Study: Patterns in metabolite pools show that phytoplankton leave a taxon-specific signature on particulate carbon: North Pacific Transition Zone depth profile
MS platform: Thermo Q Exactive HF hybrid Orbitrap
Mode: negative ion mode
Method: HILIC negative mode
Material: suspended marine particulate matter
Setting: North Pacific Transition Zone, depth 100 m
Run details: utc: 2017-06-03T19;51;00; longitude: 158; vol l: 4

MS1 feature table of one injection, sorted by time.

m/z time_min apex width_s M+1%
221.801 15.43 1.5e5 22 -
406.016 15.44 1.4e5 6 -
259.840 15.44 1.4e5 7 -
157.015 15.44 1.1e5 8 -
96.714 15.48 1.5e5 19 -
346.873 15.51 4.8e5 60 -
60.976 15.54 1.6e5 15 -
145.051 15.55 4.1e5 6 -
61.010 15.57 1.6e5 7 -
97.972 15.60 2.8e5 46 -
60.974 15.60 1.7e5 21 -
213.073 15.60 1.0e5 7 -
225.796 15.62 1.1e5 8 -
60.957 15.63 3.6e5 25 -
218.905 15.63 1.3e5 21 -
143.071 15.63 1.1e5 7 -
138.019 15.63 9.8e4 9 -
145.051 15.68 4.5e5 7 -
131.035 15.68 3.1e5 6 -
120.056 15.68 3.0e5 7 -
130.040 15.68 2.3e5 6 -
171.067 15.68 2.1e5 10 -
121.051 15.68 1.7e5 6 -
163.062 15.68 1.6e5 15 -
97.205 15.68 1.0e5 10 -
132.867 15.70 3.0e5 42 -
81.045 15.71 1.7e5 6 -
61.009 15.73 2.3e5 16 -
61.027 15.74 3.4e5 36 -
82.040 15.76 1.9e5 8 -
412.845 15.77 1.7e5 23 -
95.024 15.77 1.5e5 9 -
61.018 15.79 3.7e5 6 -
157.015 15.79 1.1e5 24 -
96.909 15.81 1.0e5 8 -
116.906 15.82 1.3e5 73 -
91.039 15.84 9.8e4 10 -
199.170 15.85 1.2e5 7 -
99.969 15.85 1.2e5 4 -
225.796 15.85 9.2e4 5 -
